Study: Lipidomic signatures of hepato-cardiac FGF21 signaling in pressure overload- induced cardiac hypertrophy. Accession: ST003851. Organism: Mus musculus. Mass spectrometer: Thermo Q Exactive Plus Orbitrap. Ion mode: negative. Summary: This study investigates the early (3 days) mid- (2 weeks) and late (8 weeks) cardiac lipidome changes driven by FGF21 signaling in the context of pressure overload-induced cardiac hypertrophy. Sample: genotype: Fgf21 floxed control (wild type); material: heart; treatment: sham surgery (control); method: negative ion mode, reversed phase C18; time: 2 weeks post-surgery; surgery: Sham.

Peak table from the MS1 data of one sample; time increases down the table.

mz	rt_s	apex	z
206.988	33	2.5e5	-
208.984	33	1.8e5	-
531.012	33	1.5e5	-
165.019	33	1.2e5	-
183.005	33	1.0e5	-
168.990	33	8.4e4	-
519.027	33	6.9e4	-
387.008	35	3.5e5	-
307.905	35	3.4e5	-
239.129	35	3.1e5	-
159.065	35	1.4e5	-
231.010	35	1.3e5	-
181.086	35	1.0e5	-
215.092	35	9.2e4	-
199.097	35	7.9e4	-
244.964	37	3.5e5	-
187.097	37	3.2e5	-
276.954	37	3.0e5	-
173.081	37	3.0e5	-
159.938	37	2.6e5	-
203.945	37	1.9e5	-
454.927	37	1.8e5	-
217.014	37	1.7e5	-
161.978	37	1.5e5	-
187.082	37	1.3e5	-
218.988	37	1.1e5	-
279.912	37	7.1e4	-
388.938	39	3.5e5	1
306.910	39	3.2e5	-
206.972	39	3.2e5	-
500.920	39	2.3e5	1
231.931	39	2.2e5	-
204.940	39	1.8e5	-
178.977	39	1.8e5	-
228.853	39	1.7e5	-
164.894	39	1.6e5	-
161.893	39	1.6e5	-
263.917	39	1.6e5	-
216.853	39	1.5e5	-
201.940	39	1.5e5	-
243.906	39	1.4e5	-
309.905	39	1.4e5	-
201.957	39	9.2e4	-
202.928	39	8.5e4	-
200.939	39	7.2e4	-
308.905	39	6.6e4	-
215.128	39	6.4e4	-
162.892	41	3.5e5	-
297.879	41	2.5e5	-
156.894	41	2.4e5	-
160.891	41	2.3e5	-
158.892	41	1.3e5	-
190.887	41	1.2e5	-
299.876	41	1.0e5	-
324.898	41	9.5e4	-
420.890	41	9.5e4	-
188.887	41	9.4e4	-
202.939	41	9.2e4	-
203.940	41	8.2e4	-
428.266	41	7.5e4	-
287.904	42	3.2e5	1
253.145	42	9.9e4	-
209.154	42	7.9e4	-
184.889	42	7.7e4	-
215.165	42	6.7e4	-
241.181	42	1.6e5	-
243.160	42	7.8e4	-
203.857	42	6.7e4	-
206.942	42	6.7e4	-
430.282	43	9.7e4	-
198.941	43	8.5e4	-
407.157	44	3.4e5	-
267.197	44	2.9e5	1
223.170	44	2.6e5	1
265.148	44	1.3e5	-
475.131	44	7.3e4	-
308.908	44	6.8e4	-
361.152	44	6.7e4	-
422.105	44	6.7e4	-
456.297	45	2.0e5	1
260.899	45	1.6e5	-
376.099	45	1.5e5	-
339.055	45	1.4e5	-
241.144	45	1.3e5	-
391.108	45	1.0e5	-
392.094	45	7.8e4	-
422.887	45	7.8e4	-
154.062	45	7.4e4	-
409.097	45	6.9e4	-
438.099	45	6.6e4	-
482.313	46	2.1e5	1
229.861	46	2.1e5	-
299.876	46	1.4e5	-
199.864	46	1.2e5	-
199.169	46	9.9e4	-
163.896	46	7.0e4	-
311.223	46	6.4e4	-
243.196	47	3.0e5	1
256.906	47	2.9e5	-
432.297	48	1.7e5	1
249.186	48	1.1e5	-
218.988	48	9.4e4	-
300.784	48	7.1e4	-
194.081	48	2.4e5	-
313.239	48	1.3e5	1
199.864	48	1.3e5	-
202.858	48	8.8e4	-
311.164	49	2.3e5	1
414.287	49	1.1e5	1
708.071	49	1.0e5	1
234.820	49	7.5e4	-
225.186	50	3.0e5	-
269.213	50	2.9e5	1
458.313	50	2.5e5	1
664.066	50	2.2e5	1
197.856	50	1.1e5	-
388.156	50	1.6e5	1
277.875	50	1.2e5	-
394.297	50	8.9e4	-
447.162	50	6.6e4	-
297.879	51	2.4e5	-
219.832	51	1.7e5	-
421.886	51	1.5e5	-
239.165	51	1.4e5	-
161.912	51	1.3e5	-
314.869	51	7.2e4	-
554.282	51	6.9e4	-
586.316	52	3.6e5	1
498.263	52	8.5e4	-
507.273	53	9.3e4	-
598.309	53	8.6e4	-
183.855	53	7.8e4	-
295.222	53	2.2e5	1
401.881	53	2.2e5	1
216.845	53	1.0e5	-
562.316	54	2.5e5	1
324.898	54	1.5e5	-
386.238	54	1.1e5	-
315.254	54	7.3e4	-
277.217	55	2.3e5	1
466.318	55	1.8e5	1
552.310	56	1.7e5	1
726.311	56	1.6e5	1
512.300	56	1.6e5	1
761.261	56	1.1e5	1
483.312	56	6.7e4	-
233.154	57	2.1e5	-
640.326	57	1.5e5	-
218.988	57	1.5e5	-
416.302	58	2.5e5	1
638.259	58	8.6e4	1
238.995	58	7.8e4	-
389.006	58	7.8e4	-
372.313	58	7.4e4	-
308.908	58	7.4e4	-
673.208	59	1.4e5	-
183.006	59	7.4e4	-
230.988	59	7.1e4	-
611.034	59	6.4e4	-
170.986	59	1.6e5	-
291.007	59	1.2e5	-
1043.612	59	8.7e4	-
241.181	59	8.5e4	-
419.033	59	8.5e4	-
497.025	59	8.1e4	-
212.997	60	7.7e4	-
171.006	60	6.8e4	-
442.318	61	3.3e5	1
539.319	61	1.3e5	-
556.326	61	9.8e4	-
1083.664	61	9.0e4	-
650.283	61	1.3e5	-
267.197	61	1.3e5	-
303.233	61	1.1e5	-
492.334	61	9.2e4	-
769.108	61	8.4e4	-
486.334	61	6.9e4	-
678.311	62	2.2e5	1
712.262	62	1.4e5	-
405.017	62	8.0e4	-
632.319	62	6.8e4	-
504.310	63	3.5e5	1
713.260	63	1.8e5	1
297.237	63	1.4e5	-
504.300	63	9.8e4	-
245.004	63	8.9e4	-
229.009	63	8.5e4	-
187.977	63	7.9e4	-
230.988	63	7.9e4	-
987.667	63	7.3e4	1
1084.668	63	7.0e4	-
388.253	63	6.7e4	-
210.916	63	6.6e4	-
188.092	64	2.6e5	-
617.262	64	1.3e5	1
177.902	64	7.8e4	-
469.030	64	7.8e4	-
267.006	64	7.3e4	-
260.999	64	6.7e4	-
636.231	64	6.6e4	-
651.285	64	6.5e4	-
643.041	64	6.4e4	-
694.290	64	6.3e4	-
526.315	64	3.0e5	1
424.344	64	2.1e5	1
488.305	64	7.5e4	-
582.314	64	6.7e4	-
325.239	65	2.1e5	1
526.295	65	1.8e5	1
528.274	65	7.8e4	-
616.264	65	7.8e4	-
334.824	65	6.9e4	-
304.832	65	6.3e4	-
332.827	65	1.8e5	-
433.012	65	8.6e4	-
250.145	66	1.1e5	-
514.320	67	9.9e4	-
463.023	67	7.1e4	-
323.260	67	6.6e4	-
554.289	67	6.3e4	-
512.360	67	9.6e4	1
301.956	67	8.3e4	-
243.196	67	6.4e4	-
230.988	67	6.4e4	-
552.332	69	7.6e4	-
249.150	69	6.5e4	-
219.832	70	1.5e5	-
402.881	70	6.8e4	-
502.295	70	6.4e4	-
202.856	70	3.0e5	-
256.906	70	1.7e5	-
401.881	70	1.5e5	-
161.912	70	8.6e4	-
277.875	70	7.9e4	-
197.856	70	7.2e4	-
349.817	71	7.1e4	-
322.798	72	6.6e4	-
321.221	74	2.3e5	-
314.861	74	1.2e5	-
447.028	74	9.6e4	-
214.993	74	9.5e4	-
501.037	74	8.5e4	-
959.611	74	6.6e4	-
530.303	74	1.8e5	-
241.010	74	1.5e5	-
189.007	74	1.3e5	-
392.838	74	1.1e5	-
269.212	74	8.8e4	-
532.300	74	8.6e4	-
164.996	74	8.6e4	-
369.036	74	7.2e4	-
585.019	74	6.7e4	-
449.024	74	6.5e4	-
757.234	74	6.3e4	-
557.321	75	1.2e5	-
274.145	75	1.0e5	-
220.887	75	9.7e4	-
186.998	75	8.9e4	-
487.021	75	7.8e4	-
223.019	75	7.7e4	-
515.052	75	7.0e4	-
298.866	75	6.9e4	-
335.014	75	6.8e4	-
939.667	76	1.9e5	1
222.999	76	1.2e5	-
792.184	76	1.2e5	1
340.860	76	1.2e5	-
262.995	76	1.1e5	-
212.997	76	9.8e4	-
387.027	76	8.7e4	-
245.004	76	8.7e4	-
289.012	76	8.6e4	-
712.405	76	8.6e4	-
180.991	76	7.9e4	-
301.012	76	7.8e4	-
460.284	76	7.7e4	-
264.161	76	7.5e4	-
429.037	76	7.5e4	-
185.002	76	7.1e4	-
264.991	76	7.1e4	-
190.993	76	6.9e4	-
406.996	76	6.8e4	-
543.046	76	6.8e4	-
535.022	76	6.3e4	-
594.282	76	6.3e4	-
400.344	76	2.0e5	1
670.289	76	1.7e5	1
643.254	76	1.3e5	-
465.018	76	8.8e4	-
483.009	76	8.1e4	-
525.019	76	7.8e4	-
305.023	76	7.6e4	-
423.008	76	7.3e4	-
305.003	76	6.6e4	-
337.010	76	6.6e4	-
483.045	76	6.5e4	-
230.988	76	6.3e4	-
227.012	76	6.3e4	-
255.026	76	6.3e4	-
624.352	77	2.8e5	1
608.319	77	1.6e5	1
209.004	77	1.4e5	-
301.239	77	1.3e5	-
273.017	77	1.2e5	-
205.009	77	1.1e5	-
197.002	77	1.1e5	-
323.014	77	1.0e5	-
339.009	77	1.0e5	-
398.328	77	1.0e5	-
437.023	77	9.0e4	-
333.019	77	8.9e4	-
593.262	77	8.2e4	-
397.031	77	8.2e4	-
583.040	77	7.3e4	-
435.028	77	6.9e4	-
391.003	77	6.8e4	-
173.002	77	6.8e4	-
336.993	77	6.8e4	-
232.984	77	6.7e4	-
481.013	77	6.6e4	-
612.261	77	6.4e4	-
152.996	78	1.3e5	-
355.020	78	1.3e5	-
536.300	78	9.3e4	-
791.185	78	9.2e4	-
192.988	78	9.1e4	-
451.039	78	7.7e4	-
752.436	78	7.6e4	-
349.014	78	7.6e4	-
257.005	78	7.5e4	-
947.611	78	6.7e4	-
353.005	78	6.7e4	-
224.995	78	6.5e4	-
419.015	78	6.4e4	-
511.040	78	6.3e4	-
452.271	78	1.8e5	1
1061.680	78	1.5e5	1
299.260	78	1.3e5	-
202.993	78	1.1e5	-
383.016	78	1.0e5	-
176.997	78	1.0e5	-
337.030	78	9.2e4	-
365.025	78	8.5e4	-
295.001	78	8.3e4	-
308.998	78	8.1e4	-
281.243	78	7.8e4	-
162.998	78	7.8e4	-
519.027	78	7.1e4	-
295.228	79	3.1e5	1
307.908	79	1.7e5	-
426.360	79	1.3e5	-
230.988	79	9.4e4	-
303.008	79	7.8e4	-
455.014	79	7.7e4	-
431.016	79	7.1e4	-
253.010	79	6.4e4	-
188.092	80	2.7e5	-
506.325	80	9.8e4	-
965.682	80	8.7e4	1
657.056	80	6.3e4	-
488.360	80	1.7e5	-
619.278	80	1.1e5	-
245.004	80	7.4e4	-
327.255	81	1.5e5	-
256.955	81	9.5e4	-
424.344	81	9.0e4	-
401.006	81	7.8e4	-
323.885	81	6.8e4	-
515.015	81	6.4e4	-
584.358	82	1.7e5	1
390.269	82	1.6e5	1
381.196	82	8.6e4	-
222.884	82	7.3e4	-
359.846	83	1.3e5	-
252.991	83	6.5e4	-
322.798	83	6.4e4	-
216.846	83	7.2e4	-
562.316	83	7.0e4	-
301.956	83	6.7e4	-
183.855	83	6.6e4	-
215.845	84	3.0e5	-
592.363	84	1.6e5	1
450.360	85	1.4e5	-
218.988	86	1.2e5	-
524.336	86	2.5e5	1
287.904	86	1.9e5	-
684.410	86	1.7e5	1
496.365	86	1.0e5	-
219.832	87	1.2e5	-
277.875	87	7.0e4	-
349.817	88	6.8e4	-
456.833	90	6.4e4	-
596.358	92	6.6e4	-
202.858	94	7.0e4	-
220.887	95	1.2e5	-
466.294	96	9.0e4	-
222.884	96	7.7e4	-
462.300	97	3.3e5	1
401.143	98	2.3e5	1
161.912	99	1.2e5	-
